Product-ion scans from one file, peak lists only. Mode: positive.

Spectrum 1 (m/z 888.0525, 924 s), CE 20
| m/z | rel. int. |
|---|---|
| 499.7495 | 64 |
| 500.2499 | 29 |
| 605.7893 | 73 |
| 606.2916 | 39 |
| 655.3241 | 347 |
| 655.8254 | 281 |
| 656.3274 | 125 |
| 656.8282 | 30 |
| 879.6509 | 22 |
| 884.8510 | 57 |
| 885.0497 | 50 |
| 885.2497 | 57 |
| 885.4469 | 57 |
| 888.0520 | 999 |

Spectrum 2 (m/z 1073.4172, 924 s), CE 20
| m/z | rel. int. |
|---|---|
| 230.0774 | 268 |
| 240.1347 | 270 |
| 244.0931 | 261 |
| 268.1297 | 238 |
| 316.1133 | 200 |
| 327.0934 | 202 |
| 344.1203 | 202 |
| 354.1775 | 262 |
| 373.1362 | 174 |
| 382.1721 | 999 |
| 412.1464 | 172 |
| 430.1567 | 210 |
| 463.1824 | 253 |
| 497.1992 | 651 |

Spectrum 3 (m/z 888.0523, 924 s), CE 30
| m/z | rel. int. |
|---|---|
| 70.0620 | 438 |
| 72.0777 | 303 |
| 110.0683 | 999 |
| 175.1162 | 248 |
| 186.1209 | 241 |
| 419.2380 | 370 |
| 499.7495 | 508 |
| 500.2514 | 321 |
| 605.7899 | 470 |
| 606.2910 | 334 |
| 655.3245 | 506 |
| 655.8254 | 384 |
| 656.3279 | 168 |
| 888.0520 | 219 |

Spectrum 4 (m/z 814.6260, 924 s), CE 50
| m/z | rel. int. |
|---|---|
| 70.0656 | 586 |
| 83.0607 | 96 |
| 84.0448 | 712 |
| 84.0812 | 549 |
| 86.0968 | 764 |
| 101.0713 | 303 |
| 102.0554 | 191 |
| 110.0716 | 999 |
| 129.0661 | 115 |
| 129.1025 | 460 |
| 183.1496 | 123 |
| 197.1288 | 231 |
| 215.1393 | 344 |
| 240.1346 | 112 |

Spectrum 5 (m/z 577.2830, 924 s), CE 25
| m/z | rel. int. |
|---|---|
| 70.0626 | 635 |
| 86.0940 | 265 |
| 110.0689 | 265 |
| 127.0843 | 156 |
| 155.0793 | 243 |
| 183.1471 | 225 |
| 211.1423 | 169 |
| 263.1373 | 844 |
| 488.2288 | 388 |
| 488.5633 | 315 |
| 539.5874 | 999 |
| 539.9217 | 862 |
| 540.2559 | 361 |
| 577.2808 | 901 |

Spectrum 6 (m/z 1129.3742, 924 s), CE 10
| m/z | rel. int. |
|---|---|
| 1129.3733 | 999 |

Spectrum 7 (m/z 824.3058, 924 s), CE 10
| m/z | rel. int. |
|---|---|
| 230.0766 | 30 |
| 327.1302 | 46 |
| 373.1354 | 25 |
| 382.1717 | 150 |
| 443.1404 | 87 |
| 456.1351 | 25 |
| 473.1624 | 255 |
| 497.1983 | 45 |
| 557.1839 | 70 |
| 602.2053 | 120 |
| 659.2253 | 33 |
| 723.2599 | 39 |
| 807.2829 | 40 |
| 824.3053 | 999 |

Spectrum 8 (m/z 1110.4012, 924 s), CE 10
| m/z | rel. int. |
|---|---|
| 481.1943 | 47 |
| 595.2365 | 60 |
| 611.2430 | 82 |
| 710.2633 | 52 |
| 740.2839 | 350 |
| 741.2885 | 136 |
| 824.3096 | 50 |
| 869.3265 | 417 |
| 870.3290 | 140 |
| 871.3379 | 29 |
| 926.3470 | 113 |
| 1091.4242 | 154 |
| 1092.4340 | 66 |
| 1110.4048 | 999 |

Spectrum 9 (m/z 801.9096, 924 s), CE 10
| m/z | rel. int. |
|---|---|
| 260.1600 | 28 |
| 274.0918 | 15 |
| 375.1873 | 59 |
| 446.2256 | 21 |
| 706.3416 | 104 |
| 707.3419 | 27 |
| 736.3625 | 17 |
| 736.8685 | 5 |
| 792.9034 | 5 |
| 801.9092 | 999 |

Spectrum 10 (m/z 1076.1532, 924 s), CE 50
| m/z | rel. int. |
|---|---|
| 70.0601 | 621 |
| 72.0757 | 538 |
| 84.0393 | 774 |
| 84.0757 | 999 |
| 86.0914 | 521 |
| 87.0503 | 199 |
| 101.0660 | 230 |
| 120.0759 | 586 |
| 127.0817 | 162 |
| 129.0974 | 764 |
| 130.0451 | 356 |
| 136.0709 | 170 |
| 141.0974 | 214 |
| 186.1191 | 283 |

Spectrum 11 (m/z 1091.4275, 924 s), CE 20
| m/z | rel. int. |
|---|---|
| 230.0771 | 233 |
| 244.0928 | 553 |
| 344.1201 | 290 |
| 354.1771 | 172 |
| 355.1248 | 173 |
| 359.1196 | 250 |
| 373.1353 | 735 |
| 382.1721 | 879 |
| 430.1566 | 193 |
| 488.1621 | 242 |
| 497.1990 | 873 |
| 594.2149 | 234 |
| 611.2420 | 445 |
| 740.2844 | 999 |

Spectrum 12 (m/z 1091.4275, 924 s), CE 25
| m/z | rel. int. |
|---|---|
| 72.0809 | 427 |
| 230.0771 | 638 |
| 240.1343 | 563 |
| 244.0928 | 699 |
| 268.1292 | 448 |
| 327.0935 | 295 |
| 337.1506 | 308 |
| 344.1201 | 393 |
| 354.1771 | 315 |
| 359.1196 | 339 |
| 373.1353 | 445 |
| 382.1720 | 999 |
| 497.1990 | 951 |
| 740.2843 | 460 |

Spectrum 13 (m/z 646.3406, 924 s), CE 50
| m/z | rel. int. |
|---|---|
| 70.0643 | 565 |
| 72.0799 | 134 |
| 84.0435 | 126 |
| 84.0799 | 645 |
| 86.0956 | 175 |
| 110.0704 | 531 |
| 120.0799 | 513 |
| 129.1014 | 999 |
| 136.0749 | 345 |
| 199.1070 | 160 |
| 201.0863 | 104 |
| 226.1543 | 165 |
| 227.1020 | 155 |
| 316.1505 | 150 |

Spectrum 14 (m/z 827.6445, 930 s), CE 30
| m/z | rel. int. |
|---|---|
| 70.0642 | 999 |
| 84.0435 | 168 |
| 101.0700 | 237 |
| 110.0704 | 769 |
| 115.0857 | 314 |
| 143.0806 | 148 |
| 155.0806 | 149 |
| 159.0908 | 283 |
| 186.0865 | 94 |
| 251.1495 | 102 |
| 283.1393 | 293 |
| 356.1921 | 167 |
| 412.1820 | 230 |
| 436.6979 | 132 |

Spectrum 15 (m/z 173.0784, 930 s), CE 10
| m/z | rel. int. |
|---|---|
| 130.9663 | 22 |
| 131.9297 | 6 |
| 148.9769 | 97 |
| 149.9403 | 22 |
| 149.9788 | 6 |
| 150.0140 | 46 |
| 166.9876 | 6 |
| 173.0784 | 999 |

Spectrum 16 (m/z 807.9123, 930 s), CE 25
| m/z | rel. int. |
|---|---|
| 72.0785 | 5 |
| 184.0702 | 6 |
| 254.1481 | 7 |
| 311.1333 | 16 |
| 382.1705 | 7 |
| 385.2430 | 24 |
| 461.0823 | 10 |
| 615.7929 | 31 |
| 616.2938 | 15 |
| 751.3698 | 21 |
| 751.8703 | 10 |
| 807.9115 | 999 |

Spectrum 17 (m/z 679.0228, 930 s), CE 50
| m/z | rel. int. |
|---|---|
| 70.0654 | 696 |
| 72.0811 | 82 |
| 84.0447 | 896 |
| 84.0811 | 621 |
| 86.0967 | 999 |
| 101.0712 | 267 |
| 102.0553 | 216 |
| 110.0716 | 955 |
| 129.0661 | 132 |
| 129.1025 | 492 |
| 183.1494 | 117 |
| 197.1287 | 250 |
| 215.1392 | 255 |
| 240.1343 | 104 |

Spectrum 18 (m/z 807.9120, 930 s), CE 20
| m/z | rel. int. |
|---|---|
| 80.9449 | 6 |
| 461.0817 | 9 |
| 615.7920 | 5 |
| 807.9115 | 999 |

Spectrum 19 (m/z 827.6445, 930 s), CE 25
| m/z | rel. int. |
|---|---|
| 70.0648 | 999 |
| 84.0440 | 146 |
| 101.0706 | 252 |
| 110.0709 | 439 |
| 115.0862 | 604 |
| 143.0811 | 330 |
| 155.0811 | 191 |
| 159.0913 | 161 |
| 258.1082 | 101 |
| 283.1397 | 355 |
| 356.1925 | 196 |
| 412.1823 | 400 |
| 436.6982 | 220 |
| 469.2480 | 207 |

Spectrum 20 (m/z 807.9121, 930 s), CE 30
| m/z | rel. int. |
|---|---|
| 70.0619 | 43 |
| 72.0775 | 55 |
| 155.0785 | 47 |
| 226.1523 | 33 |
| 254.1473 | 61 |
| 283.1375 | 65 |
| 311.1328 | 144 |
| 382.1701 | 55 |
| 385.2425 | 94 |
| 615.7925 | 112 |
| 616.2935 | 59 |
| 751.3696 | 116 |
| 751.8709 | 79 |
| 807.9116 | 999 |

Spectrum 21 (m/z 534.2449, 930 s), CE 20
| m/z | rel. int. |
|---|---|
| 156.0753 | 22 |
| 488.2389 | 5 |
| 534.2442 | 999 |

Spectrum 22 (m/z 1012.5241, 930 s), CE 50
| m/z | rel. int. |
|---|---|
| 70.0657 | 738 |
| 84.0449 | 439 |
| 84.0812 | 521 |
| 86.0969 | 999 |
| 101.0714 | 320 |
| 102.0554 | 354 |
| 110.0718 | 973 |
| 112.0874 | 160 |
| 129.1026 | 453 |
| 131.1183 | 155 |
| 173.0925 | 399 |
| 175.1193 | 192 |
| 183.1496 | 186 |
| 201.0874 | 432 |

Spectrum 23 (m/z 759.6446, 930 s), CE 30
| m/z | rel. int. |
|---|---|
| 70.0655 | 410 |
| 84.0811 | 331 |
| 86.0968 | 940 |
| 129.1025 | 559 |
| 173.0923 | 683 |
| 183.1494 | 257 |
| 184.0735 | 260 |
| 201.0872 | 999 |
| 392.2036 | 225 |
| 424.2024 | 793 |
| 424.7039 | 367 |
| 467.7186 | 200 |
| 573.2629 | 197 |
| 637.2600 | 339 |

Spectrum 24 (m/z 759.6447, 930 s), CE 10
| m/z | rel. int. |
|---|---|
| 759.6446 | 603 |
| 759.8953 | 999 |

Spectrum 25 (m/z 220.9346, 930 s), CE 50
| m/z | rel. int. |
|---|---|
| 55.9338 | 576 |
| 56.9642 | 999 |
| 79.0538 | 94 |
| 84.9592 | 276 |
| 90.9472 | 154 |
| 91.0538 | 147 |
| 97.9909 | 109 |
| 105.0695 | 117 |
| 114.9712 | 181 |
| 116.0016 | 232 |
| 134.0121 | 442 |
| 174.9848 | 854 |
| 175.0276 | 114 |
| 198.0009 | 171 |

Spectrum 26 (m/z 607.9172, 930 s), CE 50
| m/z | rel. int. |
|---|---|
| 70.0655 | 777 |
| 84.0448 | 536 |
| 84.0811 | 499 |
| 86.0968 | 999 |
| 101.0713 | 195 |
| 102.0553 | 665 |
| 110.0716 | 496 |
| 129.1026 | 352 |
| 155.0819 | 141 |
| 173.0924 | 398 |
| 175.1192 | 131 |
| 183.1494 | 126 |
| 201.0873 | 131 |
| 258.1565 | 130 |

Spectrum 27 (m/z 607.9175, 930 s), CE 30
| m/z | rel. int. |
|---|---|
| 70.0655 | 259 |
| 84.0447 | 98 |
| 84.0811 | 127 |
| 86.0967 | 626 |
| 102.0552 | 439 |
| 129.1025 | 176 |
| 155.0817 | 278 |
| 173.0923 | 999 |
| 183.1494 | 141 |
| 201.0872 | 641 |
| 242.1501 | 117 |
| 424.2024 | 258 |
| 424.7042 | 88 |
| 573.2630 | 140 |

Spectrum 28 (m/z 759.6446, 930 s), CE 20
| m/z | rel. int. |
|---|---|
| 86.0966 | 25 |
| 184.0735 | 44 |
| 201.0872 | 45 |
| 322.1541 | 34 |
| 424.2025 | 124 |
| 424.7035 | 42 |
| 467.7191 | 40 |
| 701.7182 | 40 |
| 730.3949 | 34 |
| 730.7277 | 46 |
| 731.0616 | 28 |
| 743.8955 | 64 |
| 744.1467 | 45 |
| 759.6447 | 999 |

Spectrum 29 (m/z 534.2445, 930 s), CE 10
| m/z | rel. int. |
|---|---|
| 534.2442 | 999 |

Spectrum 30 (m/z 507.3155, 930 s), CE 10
| m/z | rel. int. |
|---|---|
| 478.9379 | 5 |
| 507.3149 | 999 |

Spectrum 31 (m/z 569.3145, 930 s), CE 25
| m/z | rel. int. |
|---|---|
| 569.3142 | 999 |

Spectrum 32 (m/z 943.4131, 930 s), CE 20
| m/z | rel. int. |
|---|---|
| 80.9478 | 15 |
| 135.0026 | 13 |
| 248.9802 | 14 |
| 655.2705 | 23 |
| 771.3633 | 78 |
| 772.3668 | 17 |
| 844.3446 | 13 |
| 943.4122 | 999 |

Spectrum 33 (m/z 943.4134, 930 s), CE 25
| m/z | rel. int. |
|---|---|
| 70.0652 | 10 |
| 80.9478 | 28 |
| 135.0029 | 21 |
| 248.9804 | 26 |
| 307.1377 | 17 |
| 311.1320 | 10 |
| 483.2231 | 15 |
| 655.2692 | 83 |
| 672.2960 | 36 |
| 771.3641 | 306 |
| 772.3674 | 60 |
| 844.3440 | 115 |
| 845.3466 | 18 |
| 943.4125 | 999 |

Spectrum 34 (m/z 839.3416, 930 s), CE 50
| m/z | rel. int. |
|---|---|
| 70.0656 | 153 |
| 84.0449 | 345 |
| 88.0398 | 300 |
| 102.0555 | 256 |
| 120.0812 | 999 |
| 127.0506 | 171 |
| 130.0503 | 161 |
| 141.0663 | 207 |
| 157.0611 | 96 |
| 159.0769 | 170 |
| 169.0610 | 100 |
| 170.0450 | 101 |
| 185.0561 | 574 |
| 187.0718 | 201 |

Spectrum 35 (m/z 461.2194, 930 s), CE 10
| m/z | rel. int. |
|---|---|
| 118.0861 | 47 |
| 120.0806 | 46 |
| 175.1077 | 90 |
| 271.1402 | 39 |
| 289.1505 | 999 |
| 290.1539 | 101 |
| 320.1237 | 181 |
| 400.1831 | 35 |
| 405.2135 | 73 |
| 418.1928 | 540 |
| 419.1965 | 90 |
| 433.2077 | 314 |
| 434.2109 | 69 |

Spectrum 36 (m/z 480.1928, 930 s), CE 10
| m/z | rel. int. |
|---|---|
| 480.1925 | 999 |

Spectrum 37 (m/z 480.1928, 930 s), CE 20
| m/z | rel. int. |
|---|---|
| 72.0809 | 16 |
| 394.1685 | 49 |
| 394.6697 | 16 |
| 430.6584 | 139 |
| 431.1599 | 50 |
| 431.6611 | 11 |
| 440.6792 | 22 |
| 441.1809 | 8 |
| 471.1877 | 6 |
| 480.1926 | 999 |

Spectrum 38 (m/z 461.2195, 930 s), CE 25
| m/z | rel. int. |
|---|---|
| 72.0809 | 456 |
| 86.0965 | 119 |
| 118.0863 | 369 |
| 120.0808 | 999 |
| 129.1022 | 100 |
| 172.0716 | 105 |
| 175.1077 | 532 |
| 232.1292 | 110 |
| 261.1598 | 97 |
| 271.1399 | 154 |
| 283.1039 | 100 |
| 289.1507 | 383 |
| 320.1240 | 444 |
| 418.1928 | 127 |

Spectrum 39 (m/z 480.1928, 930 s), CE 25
| m/z | rel. int. |
|---|---|
| 72.0809 | 119 |
| 120.0808 | 21 |
| 391.1450 | 34 |
| 394.1684 | 198 |
| 394.6699 | 74 |
| 421.6532 | 21 |
| 430.6583 | 592 |
| 431.1598 | 225 |
| 431.6608 | 52 |
| 440.6790 | 72 |
| 441.1802 | 33 |
| 480.1925 | 999 |

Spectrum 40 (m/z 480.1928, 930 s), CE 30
| m/z | rel. int. |
|---|---|
| 72.0809 | 344 |
| 120.0808 | 80 |
| 345.1357 | 90 |
| 391.1448 | 137 |
| 394.1683 | 307 |
| 394.6698 | 115 |
| 402.1476 | 108 |
| 421.6528 | 55 |
| 430.6583 | 999 |
| 431.1597 | 393 |
| 431.6607 | 89 |
| 440.6789 | 88 |
| 441.1804 | 39 |
| 480.1923 | 454 |

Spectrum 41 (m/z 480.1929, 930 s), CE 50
| m/z | rel. int. |
|---|---|
| 55.0542 | 81 |
| 72.0808 | 999 |
| 84.0444 | 49 |
| 86.0965 | 174 |
| 118.0863 | 100 |
| 120.0808 | 866 |
| 121.0841 | 61 |
| 127.0502 | 103 |
| 129.1022 | 104 |
| 236.0994 | 67 |
| 271.0996 | 55 |
| 295.0715 | 76 |
| 316.1234 | 291 |
| 322.1235 | 104 |

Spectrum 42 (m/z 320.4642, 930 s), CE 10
| m/z | rel. int. |
|---|---|
| 72.0808 | 902 |
| 120.0808 | 999 |
| 127.0501 | 103 |
| 173.0556 | 159 |
| 255.8746 | 182 |
| 255.9861 | 125 |
| 273.8850 | 94 |
| 273.9965 | 85 |
| 278.8925 | 202 |
| 279.0522 | 134 |
| 279.9264 | 86 |
| 296.9224 | 98 |
| 297.0635 | 131 |
| 305.1289 | 340 |

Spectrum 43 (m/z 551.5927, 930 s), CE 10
| m/z | rel. int. |
|---|---|
| 551.5925 | 999 |
| 551.9265 | 825 |

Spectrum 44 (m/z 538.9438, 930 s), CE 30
| m/z | rel. int. |
|---|---|
| 72.0787 | 105 |
| 86.0946 | 230 |
| 101.0693 | 240 |
| 129.0643 | 208 |
| 132.1004 | 218 |
| 155.0798 | 190 |
| 183.0751 | 282 |
| 212.1018 | 201 |
| 240.0964 | 139 |
| 283.1389 | 832 |
| 311.1341 | 999 |
| 312.1369 | 126 |
| 318.1025 | 262 |
| 382.1708 | 118 |

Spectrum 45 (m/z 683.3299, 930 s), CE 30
| m/z | rel. int. |
|---|---|
| 74.0240 | 201 |
| 75.0266 | 135 |
| 84.0447 | 171 |
| 86.0967 | 159 |
| 101.0712 | 342 |
| 120.0809 | 522 |
| 149.0268 | 93 |
| 166.0534 | 999 |
| 213.0870 | 279 |
| 259.0749 | 137 |
| 276.1012 | 225 |
| 276.1346 | 90 |
| 277.0853 | 410 |
| 294.1120 | 134 |

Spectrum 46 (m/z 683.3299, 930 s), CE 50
| m/z | rel. int. |
|---|---|
| 56.0500 | 227 |
| 74.0242 | 387 |
| 84.0448 | 899 |
| 84.0813 | 226 |
| 86.0969 | 452 |
| 101.0714 | 701 |
| 110.0717 | 541 |
| 120.0812 | 999 |
| 129.1026 | 214 |
| 144.0659 | 221 |
| 166.0535 | 390 |
| 199.0716 | 188 |
| 212.1034 | 166 |
| 213.0873 | 584 |

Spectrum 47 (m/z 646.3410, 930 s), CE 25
| m/z | rel. int. |
|---|---|
| 120.0802 | 152 |
| 129.1016 | 349 |
| 186.1231 | 405 |
| 316.1502 | 218 |
| 593.0631 | 300 |
| 593.3130 | 483 |
| 593.5635 | 302 |
| 593.8154 | 152 |
| 620.5763 | 166 |
| 620.8283 | 114 |
| 642.0864 | 207 |
| 642.3356 | 213 |
| 642.5854 | 189 |
| 646.3404 | 999 |

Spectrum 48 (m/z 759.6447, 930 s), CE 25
| m/z | rel. int. |
|---|---|
| 86.0968 | 289 |
| 129.1026 | 212 |
| 173.0923 | 236 |
| 184.0735 | 191 |
| 201.0872 | 436 |
| 424.2025 | 838 |
| 424.7039 | 352 |
| 467.7186 | 273 |
| 637.2612 | 199 |
| 730.3942 | 226 |
| 730.7284 | 235 |
| 743.8953 | 228 |
| 744.1465 | 170 |
| 759.6449 | 999 |

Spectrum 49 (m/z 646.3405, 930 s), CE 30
| m/z | rel. int. |
|---|---|
| 70.0629 | 201 |
| 84.0786 | 228 |
| 86.0942 | 232 |
| 110.0691 | 335 |
| 120.0786 | 502 |
| 129.1001 | 999 |
| 136.0736 | 157 |
| 186.1218 | 580 |
| 226.1533 | 347 |
| 227.1009 | 213 |
| 316.1490 | 705 |
| 541.2973 | 249 |
| 593.3127 | 220 |
| 593.5632 | 177 |

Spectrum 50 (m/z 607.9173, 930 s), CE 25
| m/z | rel. int. |
|---|---|
| 70.0655 | 76 |
| 86.0967 | 292 |
| 102.0552 | 254 |
| 155.0817 | 219 |
| 173.0923 | 999 |
| 174.0959 | 70 |
| 201.0872 | 825 |
| 202.0908 | 60 |
| 242.1501 | 63 |
| 322.1543 | 63 |
| 424.2023 | 249 |
| 424.7040 | 98 |
| 451.1963 | 60 |
| 467.7187 | 55 |

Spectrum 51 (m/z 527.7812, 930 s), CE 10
| m/z | rel. int. |
|---|---|
| 527.7809 | 626 |
| 527.9478 | 999 |
| 528.1148 | 777 |

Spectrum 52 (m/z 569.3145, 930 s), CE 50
| m/z | rel. int. |
|---|---|
| 569.3141 | 999 |

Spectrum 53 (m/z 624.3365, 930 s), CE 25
| m/z | rel. int. |
|---|---|
| 87.0414 | 40 |
| 133.0836 | 33 |
| 173.1262 | 999 |
| 174.1296 | 77 |
| 201.1212 | 374 |
| 202.1246 | 38 |
| 240.1327 | 34 |
| 258.1427 | 59 |
| 327.1646 | 38 |
| 345.1752 | 33 |
| 594.3224 | 74 |
| 594.6564 | 73 |
| 608.8285 | 47 |
| 620.0860 | 41 |

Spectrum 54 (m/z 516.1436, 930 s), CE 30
| m/z | rel. int. |
|---|---|
| 296.1210 | 72 |
| 340.1109 | 999 |
| 341.1143 | 105 |

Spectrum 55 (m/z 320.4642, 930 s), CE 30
| m/z | rel. int. |
|---|---|
| 55.0543 | 100 |
| 72.0809 | 999 |
| 80.9479 | 102 |
| 86.0965 | 101 |
| 120.0808 | 663 |
| 127.0503 | 183 |
| 145.0607 | 54 |
| 232.9701 | 80 |
| 237.9082 | 75 |
| 250.9806 | 114 |
| 255.8750 | 112 |
| 273.8850 | 61 |
| 279.0519 | 62 |
| 297.0637 | 67 |

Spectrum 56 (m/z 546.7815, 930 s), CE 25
| m/z | rel. int. |
|---|---|
| 70.0653 | 999 |
| 72.0810 | 70 |
| 86.0966 | 225 |
| 89.0599 | 308 |
| 110.0715 | 146 |
| 127.0867 | 76 |
| 133.0860 | 279 |
| 155.0816 | 144 |
| 213.0870 | 154 |
| 214.1551 | 85 |
| 419.2406 | 129 |
| 523.6454 | 90 |
| 540.2645 | 84 |
| 540.5972 | 68 |

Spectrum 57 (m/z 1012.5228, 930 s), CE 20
| m/z | rel. int. |
|---|---|
| 80.9482 | 14 |
| 175.1192 | 43 |
| 178.2317 | 9 |
| 322.1543 | 132 |
| 451.1970 | 46 |
| 452.1997 | 9 |
| 745.8922 | 11 |
| 773.4001 | 32 |
| 802.4321 | 38 |
| 847.3979 | 37 |
| 991.1987 | 10 |
| 991.5254 | 59 |
| 991.8591 | 43 |
| 1012.5236 | 999 |

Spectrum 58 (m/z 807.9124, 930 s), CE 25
| m/z | rel. int. |
|---|---|
| 70.0649 | 89 |
| 72.0806 | 198 |
| 155.0812 | 101 |
| 226.1548 | 133 |
| 231.1702 | 54 |
| 254.1496 | 211 |
| 283.1399 | 123 |
| 311.1348 | 390 |
| 382.1717 | 187 |
| 385.2443 | 500 |
| 386.2477 | 98 |
| 439.1938 | 56 |
| 615.7938 | 57 |
| 807.9118 | 999 |

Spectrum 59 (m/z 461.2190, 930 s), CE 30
| m/z | rel. int. |
|---|---|
| 72.0807 | 444 |
| 86.0964 | 155 |
| 118.0862 | 329 |
| 120.0807 | 999 |
| 127.0500 | 80 |
| 129.1021 | 134 |
| 172.0715 | 106 |
| 175.1076 | 417 |
| 201.0868 | 93 |
| 233.1646 | 80 |
| 271.1403 | 95 |
| 283.1030 | 84 |
| 289.1502 | 154 |
| 320.1237 | 233 |

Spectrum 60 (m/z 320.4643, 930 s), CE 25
| m/z | rel. int. |
|---|---|
| 55.0544 | 88 |
| 72.0809 | 999 |
| 80.9479 | 101 |
| 120.0808 | 638 |
| 127.0503 | 164 |
| 145.0607 | 51 |
| 173.0559 | 58 |
| 232.9701 | 57 |
| 250.9807 | 77 |
| 255.8744 | 137 |
| 256.0575 | 50 |
| 273.8853 | 71 |
| 279.0521 | 80 |
| 297.0637 | 82 |

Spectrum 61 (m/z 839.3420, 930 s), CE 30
| m/z | rel. int. |
|---|---|
| 70.0657 | 139 |
| 120.0815 | 999 |
| 159.0768 | 151 |
| 185.0563 | 240 |
| 187.0719 | 760 |
| 203.0668 | 146 |
| 235.1084 | 195 |
| 242.0777 | 555 |
| 244.0933 | 281 |
| 279.1705 | 310 |
| 284.0882 | 222 |
| 302.0987 | 170 |
| 341.1099 | 206 |
| 359.1193 | 261 |

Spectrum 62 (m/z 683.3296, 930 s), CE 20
| m/z | rel. int. |
|---|---|
| 74.0241 | 47 |
| 75.0267 | 44 |
| 101.0712 | 74 |
| 120.0811 | 132 |
| 166.0534 | 999 |
| 167.0572 | 50 |
| 259.0750 | 45 |
| 276.1013 | 104 |
| 276.1343 | 57 |
| 277.0854 | 275 |
| 294.1118 | 245 |
| 424.1529 | 50 |
| 441.1803 | 70 |
| 542.2267 | 33 |

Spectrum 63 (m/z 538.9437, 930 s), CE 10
| m/z | rel. int. |
|---|---|
| 132.1001 | 48 |
| 283.1385 | 30 |
| 311.1338 | 91 |
| 341.6655 | 13 |
| 382.1712 | 134 |
| 383.1735 | 27 |
| 385.2438 | 17 |
| 464.2088 | 22 |
| 478.2532 | 27 |
| 532.9398 | 34 |
| 533.2710 | 79 |
| 533.6050 | 75 |
| 533.9339 | 21 |
| 538.9433 | 999 |

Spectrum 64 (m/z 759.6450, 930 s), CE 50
| m/z | rel. int. |
|---|---|
| 70.0657 | 761 |
| 84.0449 | 349 |
| 84.0812 | 551 |
| 86.0969 | 999 |
| 101.0714 | 222 |
| 102.0554 | 429 |
| 110.0718 | 577 |
| 129.1026 | 451 |
| 155.0820 | 138 |
| 173.0925 | 389 |
| 175.1193 | 139 |
| 183.1495 | 175 |
| 201.0874 | 307 |
| 258.1567 | 153 |

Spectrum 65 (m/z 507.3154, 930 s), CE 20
| m/z | rel. int. |
|---|---|
| 507.3151 | 999 |

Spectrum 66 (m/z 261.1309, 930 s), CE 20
| m/z | rel. int. |
|---|---|
| 237.9083 | 29 |
| 255.9189 | 12 |
| 261.1308 | 999 |

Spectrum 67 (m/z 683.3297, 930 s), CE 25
| m/z | rel. int. |
|---|---|
| 74.0241 | 102 |
| 75.0267 | 79 |
| 84.0447 | 80 |
| 86.0967 | 58 |
| 101.0713 | 187 |
| 120.0811 | 295 |
| 166.0534 | 999 |
| 167.0570 | 58 |
| 213.0872 | 107 |
| 259.0748 | 93 |
| 276.1013 | 166 |
| 276.1343 | 79 |
| 277.0855 | 378 |
| 294.1119 | 178 |

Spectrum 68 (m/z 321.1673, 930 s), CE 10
| m/z | rel. int. |
|---|---|
| 321.1316 | 8 |
| 321.1670 | 999 |

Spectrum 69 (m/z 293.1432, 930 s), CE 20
| m/z | rel. int. |
|---|---|
| 229.0746 | 14 |
| 247.0850 | 6 |
| 271.1302 | 23 |
| 293.1433 | 999 |

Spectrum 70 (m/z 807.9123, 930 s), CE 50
| m/z | rel. int. |
|---|---|
| 70.0640 | 999 |
| 72.0796 | 342 |
| 112.0858 | 216 |
| 115.0855 | 188 |
| 120.0797 | 271 |
| 127.0855 | 76 |
| 129.0647 | 77 |
| 155.0804 | 404 |
| 183.0754 | 287 |
| 212.1020 | 119 |
| 227.1129 | 84 |
| 283.1391 | 199 |
| 284.1337 | 83 |
| 311.1342 | 216 |

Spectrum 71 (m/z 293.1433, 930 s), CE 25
| m/z | rel. int. |
|---|---|
| 89.0597 | 8 |
| 137.0459 | 7 |
| 229.0746 | 19 |
| 240.1119 | 6 |
| 247.0854 | 8 |
| 249.1172 | 8 |
| 269.0696 | 6 |
| 271.1302 | 100 |
| 293.1433 | 999 |

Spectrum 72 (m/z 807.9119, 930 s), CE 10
| m/z | rel. int. |
|---|---|
| 807.2821 | 23 |
| 807.9113 | 999 |
| 808.2841 | 18 |

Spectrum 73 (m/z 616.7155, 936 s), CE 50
| m/z | rel. int. |
|---|---|
| 56.0497 | 89 |
| 70.0654 | 999 |
| 84.0447 | 875 |
| 84.0810 | 514 |
| 86.0967 | 887 |
| 101.0712 | 286 |
| 102.0552 | 281 |
| 110.0715 | 516 |
| 129.0660 | 121 |
| 129.1024 | 275 |
| 141.0660 | 84 |
| 183.1494 | 102 |
| 197.1286 | 295 |
| 215.1392 | 197 |

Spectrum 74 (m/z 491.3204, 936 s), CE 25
| m/z | rel. int. |
|---|---|
| 491.3201 | 999 |

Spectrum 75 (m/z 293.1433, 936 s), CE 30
| m/z | rel. int. |
|---|---|
| 89.0598 | 35 |
| 183.0778 | 22 |
| 196.0856 | 28 |
| 205.0909 | 21 |
| 218.0987 | 32 |
| 227.1041 | 20 |
| 229.0747 | 35 |
| 233.0697 | 32 |
| 240.1119 | 27 |
| 249.1170 | 61 |
| 251.0802 | 18 |
| 271.1302 | 319 |
| 277.0959 | 42 |
| 293.1433 | 999 |

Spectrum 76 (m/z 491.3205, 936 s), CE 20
| m/z | rel. int. |
|---|---|
| 491.3201 | 999 |

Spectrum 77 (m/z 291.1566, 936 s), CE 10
| m/z | rel. int. |
|---|---|
| 269.0694 | 6 |
| 273.1462 | 6 |
| 291.1564 | 999 |

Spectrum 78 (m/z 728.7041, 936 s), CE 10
| m/z | rel. int. |
|---|---|
| 412.2548 | 27 |
| 723.0302 | 24 |
| 723.3640 | 21 |
| 723.6973 | 11 |
| 728.7035 | 999 |

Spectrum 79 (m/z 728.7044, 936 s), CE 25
| m/z | rel. int. |
|---|---|
| 70.0643 | 215 |
| 86.0956 | 999 |
| 101.0701 | 153 |
| 197.1277 | 145 |
| 214.1542 | 510 |
| 242.1491 | 707 |
| 299.1706 | 894 |
| 366.2494 | 181 |
| 367.2328 | 290 |
| 384.2598 | 325 |
| 394.2442 | 378 |
| 412.2547 | 555 |
| 419.2394 | 160 |
| 464.2134 | 203 |

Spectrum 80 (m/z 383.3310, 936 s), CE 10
| m/z | rel. int. |
|---|---|
| 359.9115 | 9 |
| 360.2486 | 14 |
| 383.3307 | 999 |

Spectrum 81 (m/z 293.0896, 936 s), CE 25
| m/z | rel. int. |
|---|---|
| 95.0853 | 5 |
| 137.0456 | 62 |
| 229.0745 | 14 |
| 251.0590 | 9 |
| 275.2002 | 7 |
| 293.0896 | 999 |

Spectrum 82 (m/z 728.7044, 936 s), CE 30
| m/z | rel. int. |
|---|---|
| 70.0638 | 657 |
| 86.0951 | 999 |
| 155.0803 | 374 |
| 197.1273 | 214 |
| 214.1539 | 463 |
| 225.1222 | 175 |
| 242.1488 | 618 |
| 281.1599 | 218 |
| 299.1704 | 746 |
| 366.2490 | 225 |
| 394.2438 | 260 |
| 418.2078 | 200 |
| 419.2392 | 237 |
| 464.2132 | 234 |

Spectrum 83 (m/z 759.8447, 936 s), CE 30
| m/z | rel. int. |
|---|---|
| 175.1188 | 342 |
| 184.0732 | 218 |
| 187.0712 | 999 |
| 238.0821 | 589 |
| 244.0926 | 245 |
| 256.0926 | 236 |
| 295.1035 | 971 |
| 313.1141 | 364 |
| 359.1195 | 260 |
| 424.1461 | 210 |
| 442.1566 | 327 |
| 445.2515 | 652 |
| 574.2948 | 223 |
| 645.3314 | 385 |

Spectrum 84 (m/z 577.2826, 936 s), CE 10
| m/z | rel. int. |
|---|---|
| 576.5081 | 14 |
| 576.5696 | 16 |
| 577.2824 | 999 |
| 577.5167 | 14 |
| 577.5226 | 11 |
| 577.6168 | 917 |

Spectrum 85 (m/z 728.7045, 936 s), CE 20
| m/z | rel. int. |
|---|---|
| 86.0952 | 404 |
| 214.1539 | 233 |
| 242.1489 | 380 |
| 299.1704 | 440 |
| 367.2330 | 315 |
| 384.2599 | 271 |
| 394.2440 | 215 |
| 412.2546 | 999 |
| 591.6208 | 271 |
| 591.9556 | 290 |
| 722.6996 | 236 |
| 723.0338 | 320 |
| 723.3681 | 225 |
| 728.7035 | 250 |

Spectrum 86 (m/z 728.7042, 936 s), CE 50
| m/z | rel. int. |
|---|---|
| 70.0646 | 999 |
| 83.0598 | 83 |
| 84.0439 | 130 |
| 86.0959 | 331 |
| 110.0707 | 331 |
| 127.0860 | 173 |
| 155.0809 | 217 |
| 196.1438 | 168 |
| 197.1279 | 169 |
| 213.0865 | 128 |
| 214.1545 | 94 |
| 225.1228 | 166 |
| 242.1494 | 80 |
| 310.1392 | 128 |

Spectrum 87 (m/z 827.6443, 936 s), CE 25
| m/z | rel. int. |
|---|---|
| 70.0634 | 759 |
| 110.0696 | 224 |
| 115.0849 | 550 |
| 143.0799 | 465 |
| 283.1387 | 284 |
| 412.1816 | 453 |
| 436.6974 | 292 |
| 469.2472 | 464 |
| 469.7486 | 232 |
| 792.1254 | 592 |
| 792.3759 | 999 |
| 792.6264 | 914 |
| 792.8768 | 599 |
| 793.1273 | 301 |

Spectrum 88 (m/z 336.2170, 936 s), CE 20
| m/z | rel. int. |
|---|---|
| 80.9478 | 12 |
| 134.0123 | 5 |
| 135.0026 | 5 |
| 149.0234 | 19 |
| 200.9688 | 7 |
| 269.0694 | 8 |
| 271.9999 | 31 |
| 272.9948 | 9 |
| 290.0104 | 18 |
| 318.2065 | 13 |
| 336.2168 | 999 |

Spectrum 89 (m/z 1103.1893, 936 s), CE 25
| m/z | rel. int. |
|---|---|
| 70.0627 | 312 |
| 110.0690 | 290 |
| 115.0843 | 130 |
| 143.0793 | 109 |
| 172.1058 | 89 |
| 283.1381 | 551 |
| 356.1911 | 282 |
| 384.1861 | 110 |
| 412.1809 | 999 |
| 413.1841 | 196 |
| 425.2127 | 102 |
| 554.2555 | 235 |
| 1056.1649 | 158 |
| 1056.4991 | 168 |

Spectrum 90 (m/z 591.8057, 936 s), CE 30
| m/z | rel. int. |
|---|---|
| 70.0654 | 843 |
| 86.0967 | 647 |
| 129.1024 | 999 |
| 142.1228 | 291 |
| 152.1072 | 153 |
| 187.1442 | 725 |
| 215.1391 | 398 |
| 233.1286 | 490 |
| 246.1813 | 186 |
| 261.1235 | 242 |
| 276.1708 | 118 |
| 447.1872 | 174 |
| 484.7398 | 131 |
| 576.2297 | 124 |

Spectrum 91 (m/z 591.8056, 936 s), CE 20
| m/z | rel. int. |
|---|---|
| 70.0654 | 55 |
| 86.0967 | 134 |
| 129.1024 | 95 |
| 142.1228 | 54 |
| 169.1337 | 40 |
| 187.1442 | 401 |
| 215.1391 | 649 |
| 216.1429 | 54 |
| 261.1233 | 41 |
| 393.2498 | 31 |
| 484.7396 | 999 |
| 485.2410 | 451 |
| 485.7426 | 95 |
| 582.8002 | 47 |

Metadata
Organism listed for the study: Homo sapiens
Data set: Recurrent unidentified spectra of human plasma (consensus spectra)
